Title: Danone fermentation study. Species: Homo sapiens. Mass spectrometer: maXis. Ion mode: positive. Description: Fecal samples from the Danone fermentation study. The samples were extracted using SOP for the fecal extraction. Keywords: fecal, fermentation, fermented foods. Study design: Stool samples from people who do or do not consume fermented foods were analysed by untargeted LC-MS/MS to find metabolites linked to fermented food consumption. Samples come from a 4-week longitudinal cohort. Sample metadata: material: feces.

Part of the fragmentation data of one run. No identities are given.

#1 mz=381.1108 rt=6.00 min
381.110 100
199.152 8
337.201 8
121.103 8
85.103 7
105.032 6
161.129 5
163.096 5
322.256 5
336.331 4
246.146 4

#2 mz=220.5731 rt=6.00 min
105.034 100
163.076 46
215.023 40
197.013 32
209.065 29
179.002 15
218.056 9
168.994 8
193.870 6
151.985 6
177.124 6
209.028 6
91.052 5
155.032 5
161.999 5
168.007 5
180.006 5
164.072 4
167.984 4
180.993 4
204.963 4
106.038 4
150.983 4
166.968 4
146.112 4
201.164 4
77.037 4
126.981 4
179.141 4
160.994 4
189.126 3

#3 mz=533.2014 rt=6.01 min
362.128 100
163.076 14
363.132 12
503.138 11
399.113 8
105.034 7
301.111 5
521.150 5
504.141 4
215.024 4
197.014 3
364.127 3
179.003 3
400.115 2
319.048 2
381.104 2
160.992 2
522.154 2
164.079 1

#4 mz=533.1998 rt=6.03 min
362.128 100
163.075 23
503.138 11
399.115 11
363.129 10
105.034 8
301.112 7
521.149 5
504.137 5
215.022 4
381.101 4
522.146 4
197.013 3
319.048 3
179.002 3
164.078 2
362.068 2
249.095 2
400.115 2
160.989 2
364.129 2
261.080 2
302.115 2
209.064 2
382.105 1
531.361 1
190.117 1
505.141 1
365.143 1

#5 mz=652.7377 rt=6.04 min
652.737 100
89.061 49
651.086 37
177.111 36
337.104 35
133.086 35
291.234 22
338.107 20
166.091 18
188.106 17
144.077 17
311.199 16
451.235 15
650.749 12
121.063 12
267.172 12
309.190 12
247.204 12
647.060 12
647.717 11
407.201 11
646.733 10
276.165 10
604.683 10
647.399 10
405.917 10
85.100 10
221.134 9
117.094 9
199.128 8
207.055 8
232.137 8
243.146 8
182.060 8

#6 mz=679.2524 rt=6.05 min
365.136 100
337.105 34
366.138 19
338.111 5
133.087 5
89.060 3
367.142 3
177.113 3
376.899 2
221.139 1
291.235 1
339.111 1
451.235 1
85.101 1
165.093 1

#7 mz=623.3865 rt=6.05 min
365.135 100
133.085 22
366.137 21
623.381 18
89.059 15
177.113 12
210.119 8
621.404 7
221.137 6
247.206 6
407.204 5
333.221 5
124.082 5
451.231 5
188.106 5
85.100 4
276.157 4
621.729 4
616.387 4
617.696 4
165.091 4
615.734 4
616.064 4
291.231 4
155.101 3
617.372 3
146.097 3
166.090 3
335.259 3
355.232 3
163.076 3
495.260 3
127.150 3
618.048 3
575.668 3
209.119 3

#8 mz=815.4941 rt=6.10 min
815.490 100
813.011 45
813.511 42
89.061 10
133.086 8
247.205 8
177.114 7
291.233 5
811.549 3
221.139 3
451.231 3
812.479 3
812.031 3
804.494 3
144.077 2
772.440 2
805.003 2
131.071 2
365.138 2
175.094 2
407.204 2
87.045 2
495.256 2
165.092 2
271.152 2
452.231 2
335.265 2
752.454 2
134.087 2
595.325 1
292.233 1
813.401 1
363.190 1
124.080 1
85.100 1
805.512 1

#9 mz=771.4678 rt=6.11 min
771.463 100
768.985 61
769.487 47
133.086 10
89.060 10
177.113 7
221.138 5
291.235 4
760.470 4
760.965 3
243.152 3
247.206 3
131.070 3
767.507 3
768.453 3
85.101 2
155.098 2
199.126 2
265.169 2
407.207 2
451.228 2
761.469 2
87.044 1
309.190 1
292.235 1
768.013 1
80.055 1
178.116 1
165.091 1
147.079 1
166.091 1
769.893 1
287.177 1
121.065 1
209.118 1
127.150 1

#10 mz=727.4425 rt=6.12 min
727.437 100
724.959 56
725.461 40
133.086 11
89.060 10
177.113 9
716.445 5
221.139 5
716.949 4
247.207 4
291.231 4
199.125 3
265.165 3
131.071 3
724.424 3
85.101 2
243.154 2
717.450 2
165.092 2
175.096 2
121.064 2
166.094 2
87.043 2
147.081 2
309.188 1
335.261 1
144.078 1
495.257 1
664.398 1
407.205 1
723.990 1
127.149 1
292.238 1
365.137 1
451.228 1
155.098 1

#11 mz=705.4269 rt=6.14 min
705.423 100
702.945 41
703.446 34
133.086 10
365.138 9
177.112 8
89.060 7
221.138 5
694.934 4
694.432 4
291.232 4
247.205 4
243.151 3
702.415 2
265.164 2
199.126 2
451.230 2
131.070 2
366.136 2
121.066 2
85.102 2
175.099 2
165.091 2
695.433 1
117.090 1
147.082 1
144.076 1
407.204 1
127.149 1
495.259 1
87.045 1
155.100 1
254.146 1
701.973 1
695.932 1
166.094 1

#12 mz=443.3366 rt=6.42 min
443.336 100
441.318 17
387.158 3
166.094 2
425.305 2
133.088 1
89.061 1
351.200 1
177.110 1
441.367 1
385.182 1
188.104 1
259.209 1
201.160 1
381.190 1
315.111 1
400.292 1
441.217 1
175.122 1
202.013 1
253.186 1
80.053 1
221.141 1
267.073 1
329.182 1
164.839 1
184.126 1
160.989 1
226.117 1
151.111 1
219.168 1

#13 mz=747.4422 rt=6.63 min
445.233 100
446.236 23
389.170 6
315.096 4
447.242 4
179.068 3
333.107 3
259.034 2
133.086 1
371.157 1
89.059 1
390.174 1

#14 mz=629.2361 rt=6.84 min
629.237 100
261.110 23
409.128 13
507.205 10
338.109 9
337.105 9
133.087 8
410.123 8
189.015 4
428.370 4
449.162 3
325.195 3
262.112 3
445.349 3
177.119 3
311.218 3
621.655 3
415.249 3
89.055 2
331.230 2
613.347 2
221.144 2
83.084 2
611.480 2
612.515 2
205.150 2
625.316 2
125.133 2
338.071 2
127.152 2
427.356 2
508.211 2
141.162 2
154.943 2
173.096 2
197.132 2

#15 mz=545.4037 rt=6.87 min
545.402 100
337.107 7
543.406 7
542.501 4
542.341 3
353.256 3
543.330 3
202.038 2
221.145 2
377.232 2
170.942 2
542.829 2
105.043 2
487.299 2
149.144 2
319.227 2
348.026 2
413.255 2
446.265 2
131.068 2
135.079 2
201.006 2
210.142 2
297.750 2
529.359 2
249.042 2
310.883 2
191.041 2
338.112 2
359.187 2
433.260 2
99.079 2
231.230 2
272.881 2
406.239 2
133.087 1

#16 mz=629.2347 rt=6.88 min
629.238 100
409.131 17
611.474 8
261.112 8
507.194 7
410.129 6
508.200 5
626.442 4
627.391 4
89.061 3
365.142 3
337.106 3
415.262 3
567.441 3
338.106 3
133.083 2
558.194 2
389.169 2
435.225 2
149.026 2
138.092 2
151.150 2
164.078 2
435.289 2
555.382 2
262.108 2
337.234 2
177.101 2
417.213 2
585.985 2
323.733 2
407.161 2
372.246 1
457.070 1
521.618 1
591.420 1

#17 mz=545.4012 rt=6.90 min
545.403 100
543.387 5
337.109 4
89.061 4
496.904 3
542.415 3
538.047 3
413.276 2
161.059 2
171.098 2
345.991 2
347.215 2
232.127 2
265.109 2
303.174 2
325.122 2
421.878 2
151.149 2
193.132 2
242.285 2
395.218 2
524.450 2
268.884 2
243.129 2
469.518 2
531.793 2
258.993 2
471.228 2
485.393 2
105.072 1
119.081 1
337.958 1
343.252 1
373.223 1
525.378 1
287.196 1

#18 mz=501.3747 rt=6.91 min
501.379 100
499.376 37
115.075 3
485.364 3
233.175 2
498.352 2
480.379 2
481.147 2
89.062 2
123.004 2
141.165 1
109.101 1
455.748 1
133.085 1
415.287 1
258.159 1
399.265 1
455.330 1
483.370 1
490.852 1
205.192 1
351.830 1
440.305 1
159.137 1
114.137 1
231.215 1
313.252 1
323.102 1
403.005 1
468.354 1
477.146 1
481.364 1
493.842 1
87.044 1
135.088 1
158.958 1

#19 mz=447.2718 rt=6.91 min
444.337 100
445.339 51
447.272 34
445.234 9
445.278 6
427.351 4
173.130 4
227.180 4
123.081 4
438.107 4
273.186 3
175.149 3
381.235 3
183.101 3
253.264 3
111.110 3
131.057 3
205.120 3
161.134 3
375.320 3
193.202 3
413.310 2
231.129 2
361.153 2
432.349 2
229.192 2
269.139 2
379.270 2
85.101 2
94.074 2
107.066 2
209.023 2
443.337 2
143.092 2
267.885 2
269.232 2

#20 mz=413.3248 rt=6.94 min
413.324 100
411.360 11
149.059 9
411.316 3
150.063 3
107.084 3
301.153 3
101.072 3
151.114 3
233.204 3
329.157 3
177.109 2
187.154 2
124.121 2
245.219 2
159.121 2
275.270 2
374.448 2
165.154 2
133.091 2
352.181 2
201.161 2
318.811 2
398.285 2
121.102 2
378.313 2
393.349 2
158.989 2
271.222 2
315.231 2
397.286 2
149.131 1
329.245 1
81.068 1
255.208 1
299.129 1

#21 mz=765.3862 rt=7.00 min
451.264 100
337.107 29
452.280 24
124.936 9
337.007 6
277.213 6
568.409 6
395.225 5
149.098 5
133.062 5
297.264 5
482.110 5
561.480 5
89.060 5
163.092 5
319.263 5
714.854 5
745.184 5
133.088 4
151.113 4
172.067 4
451.079 4
763.444 4
190.113 4
598.806 4
763.305 4
453.291 4
195.004 4
339.268 4
345.084 4
719.850 4
244.097 4
422.279 4
453.260 4
501.272 4
559.365 4

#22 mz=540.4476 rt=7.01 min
540.452 100
523.423 84
89.062 73
186.122 44
133.087 37
87.047 31
524.417 30
177.108 25
233.176 21
117.088 20
497.277 20
262.196 19
511.328 18
538.353 18
157.109 18
300.674 17
453.368 17
99.087 16
268.165 16
81.021 16
524.338 16
175.133 15
505.426 15
308.728 14
498.485 14
134.093 14
179.126 13
175.994 13
319.188 12
323.087 12
343.183 12
419.240 12
435.866 12
126.001 12
131.072 12
215.149 12

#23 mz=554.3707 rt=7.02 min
554.372 100
186.128 6
164.930 6
244.173 6
537.361 5
543.376 5
552.388 5
243.300 4
157.097 4
209.080 4
255.137 4
551.628 4
199.132 4
505.342 4
137.061 4
252.134 4
341.238 3
521.289 3
522.343 3
550.882 3
117.084 3
331.064 3
412.774 3
551.333 3
552.355 3
137.096 3
179.047 3
184.070 3
230.128 3
302.211 3
441.236 3
155.070 3
173.130 3
338.110 3

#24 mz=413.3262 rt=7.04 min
413.323 100
411.360 10
149.061 5
411.316 4
395.371 2
81.068 2
150.064 2
83.088 2
175.110 1
225.162 1
229.164 1
170.104 1
397.280 1
245.178 1
255.172 1
395.419 1
393.169 1
211.184 1
111.116 1
203.184 1
297.174 1
261.220 1
395.256 1
221.191 1
147.080 1
177.134 1
215.139 1
395.342 1
410.367 1
145.103 1
241.180 1
265.196 1
181.116 1
229.196 1
375.047 1
376.878 1

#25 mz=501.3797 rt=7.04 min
501.376 100
499.375 27
482.386 5
498.364 2
154.090 2
499.284 1
87.044 1
365.248 1
395.358 1
483.381 1
101.026 1
344.263 1
387.267 1
403.720 1
145.099 1
343.131 1
276.275 1
142.085 1
181.091 1
119.085 1
357.192 1
390.007 1
429.287 1
165.165 1
338.307 1
466.279 1
484.424 1
81.033 1
101.069 1
157.125 1
261.107 1
335.228 1
271.264 1
395.302 1
427.482 1
464.378 1

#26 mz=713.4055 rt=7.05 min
615.421 100
616.430 33
617.444 13
711.494 6
365.141 6
337.107 6
615.310 5
615.350 5
447.297 5
369.300 4
713.411 4
108.082 4
304.117 4
89.060 4
197.227 4
249.183 4
332.067 4
710.467 4
591.292 3
595.006 3
373.296 3
401.037 3
401.222 3
597.270 3
176.137 3
177.112 3
594.363 3
597.413 3
227.130 3
439.269 3
617.348 3
133.098 3
313.283 3
639.447 3
203.060 3
301.030 3

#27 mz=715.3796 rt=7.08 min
337.105 100
615.423 47
338.107 32
616.426 15
401.270 9
121.029 8
597.408 8
203.117 7
143.022 7
615.376 6
401.891 6
359.207 6
221.134 5
288.944 5
435.241 5
615.319 5
369.220 5
470.331 5
484.397 5
611.291 5
131.071 5
401.241 5
420.240 5
191.065 5
231.167 5
402.244 5
483.311 5
538.416 5
306.281 4
353.215 4
405.278 4
519.259 4
552.410 4
385.230 4
469.141 4
640.422 4

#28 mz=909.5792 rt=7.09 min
909.572 100
863.584 28
906.637 16
907.556 16
87.043 14
365.127 11
864.579 10
905.639 10
864.526 9
865.586 8
351.186 8
211.106 7
177.126 7
268.013 7
338.110 7
283.020 6
496.298 6
425.226 6
457.286 6
205.111 6
317.096 6
367.265 6
511.338 6
842.010 6
203.090 5
363.289 5
495.342 5
907.412 5
417.296 5
548.375 5
847.597 5
806.538 5
907.619 5
114.054 5
159.104 5
197.114 5

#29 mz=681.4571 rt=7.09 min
365.137 100
337.107 44
681.455 20
338.105 13
366.141 13
678.486 12
365.092 7
679.430 6
679.457 6
678.438 4
367.148 3
290.128 3
337.672 3
188.101 3
677.471 3
146.091 3
353.266 3
406.252 3
559.467 3
164.085 3
242.282 3
339.109 3
569.356 3
679.377 3
255.207 3
349.240 2
368.142 2
514.428 2
199.097 2
263.141 2
265.148 2
340.105 2
597.976 2
669.521 2
290.728 2
366.034 2

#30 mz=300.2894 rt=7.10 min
300.293 100
298.354 16
195.181 13
283.174 13
85.067 12
202.037 11
79.054 10
245.231 10
246.177 10
81.070 10
269.212 9
97.099 9
83.085 8
197.010 8
171.064 8
89.023 7
125.059 7
97.060 7
100.072 7
117.069 7
207.177 7
283.217 7
98.103 6
85.100 6
161.093 6
225.117 6
247.247 6
134.107 5
240.156 5
275.956 5

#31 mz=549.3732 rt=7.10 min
549.379 100
546.404 52
547.411 18
337.105 18
547.358 17
115.078 11
329.106 7
545.401 7
547.560 7
223.139 7
298.346 6
547.281 6
161.010 5
389.266 5
89.064 5
223.026 5
421.219 4
95.011 4
186.085 4
267.160 4
363.291 4
472.262 4
211.960 4
175.107 4
177.125 4
327.213 4
111.060 4
149.057 4
233.080 4
338.110 4
381.313 4
402.310 4
495.220 4
317.289 3
265.064 3
299.350 3

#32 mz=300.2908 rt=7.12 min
97.102 100
111.121 68
282.291 63
227.185 55
128.114 54
298.343 47
86.097 46
109.105 43
95.082 37
292.125 30
263.237 29
112.084 28
127.149 28
219.018 26
100.075 24
172.107 24
265.175 24
298.306 24

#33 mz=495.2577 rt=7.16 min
495.255 100
493.330 11
480.407 5
117.095 4
439.203 4
419.234 4
475.302 4
479.396 4
307.100 4
283.174 4
287.236 4
125.100 3
311.035 3
195.149 3
127.152 3
384.135 3
159.018 3
222.113 3
337.115 3
197.119 2
207.139 2
136.121 2
373.025 2
115.074 2
381.162 2
133.084 2
140.042 2
179.070 2
233.166 2
95.086 2
141.017 2
478.054 2
287.212 2
463.272 2
89.041 2
149.130 2

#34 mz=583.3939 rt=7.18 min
583.390 100
89.059 16
580.887 14
233.177 10
572.906 10
175.129 9
242.290 9
117.092 9
335.219 8
455.154 8
211.139 7
365.140 7
487.379 7
580.396 6
271.039 6
422.260 6
581.353 6
147.086 6
487.336 6
273.172 5
581.423 5
197.228 5
158.996 5
171.117 5
450.237 5
135.102 5
468.350 5
568.401 5
133.086 5
329.294 4
221.140 4
419.313 4

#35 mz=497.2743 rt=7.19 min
497.274 100
441.211 11
495.259 8
495.331 4
385.147 4
442.217 4
495.361 3
439.326 2
483.392 2
97.072 2
477.347 2
393.173 2
494.547 1
193.168 1
202.131 1
92.909 1
329.096 1
185.119 1
339.213 1
474.780 1
474.105 1
476.338 1
494.344 1
135.126 1
225.184 1
163.077 1
120.086 1
155.069 1
165.067 1
301.962 1
487.309 1
119.079 1
177.113 1
238.927 1
315.103 1
289.257 1

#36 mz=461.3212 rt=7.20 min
461.322 100
459.355 14
422.349 12
459.302 10
458.367 9
440.355 8
125.132 8
261.115 7
157.106 6
82.075 6
276.107 5
161.097 5
151.153 5
384.230 5
137.135 4
367.122 4
427.349 4
215.145 4
303.196 4
234.195 4
287.246 4
401.344 4
150.045 4
304.187 4
305.259 4
405.402 4
458.332 4
293.134 4
149.061 3
207.116 3
399.336 3
458.258 3
313.279 3
401.370 3
459.400 3
147.114 3

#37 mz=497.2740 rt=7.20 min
497.274 100
495.257 48
365.192 16
495.329 14
393.188 12
441.208 10
366.193 7
89.060 7
442.197 6
440.200 6
494.343 6
494.574 5
394.180 5
80.023 5
124.079 5
128.138 5
486.823 5
450.770 4
475.176 4
190.119 4
387.192 4
304.233 4
329.095 4
465.351 4
115.077 3
368.822 3
121.064 3
163.145 3
312.970 3
147.075 3
172.952 3
380.268 3
87.043 3
103.073 3
170.912 3
239.150 3

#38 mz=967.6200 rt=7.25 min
967.624 100
963.663 15
922.618 8
921.637 7
665.444 7
657.424 7
112.839 6
479.339 6
615.433 6
922.567 6
117.092 6
197.097 5
388.479 5
574.007 5
952.539 5
607.242 5
441.727 5
499.346 5
202.097 5
430.877 5
467.263 5
599.429 5
349.212 4
165.090 4
177.129 4
249.063 4
633.394 4
892.433 4
778.687 4
806.522 4
875.483 4
147.081 4
697.394 4
728.467 4
175.126 4
416.994 4

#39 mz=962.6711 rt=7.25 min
87.044 100
962.663 76
509.314 49
615.430 49
921.612 48
232.913 45
473.292 43
758.365 43
527.367 42
930.885 40
553.308 37
945.510 37
577.362 36
959.617 35
343.089 32
355.251 32
847.712 32
385.203 31
422.785 31
249.111 30
338.111 30
452.315 30
863.085 30
262.908 29
309.247 29
407.247 29
414.854 29
566.345 29
598.968 29
195.066 27
233.083 27
257.135 27
336.852 27
508.224 27
636.336 27
157.124 26

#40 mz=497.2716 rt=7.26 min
497.274 100
441.212 12
385.146 6
495.298 6
495.343 4
479.396 4
386.152 3
269.131 3
295.228 2
95.082 2
370.761 2
381.277 2
329.094 2
392.298 2
207.173 2
481.365 2
430.343 2
250.979 2
256.137 2
442.219 2
270.245 2
283.173 2
431.731 2
111.080 2
215.183 2
457.500 1
495.151 1
335.245 1
395.375 1
459.527 1
160.088 1
218.170 1
300.899 1
443.238 1
458.189 1
250.224 1
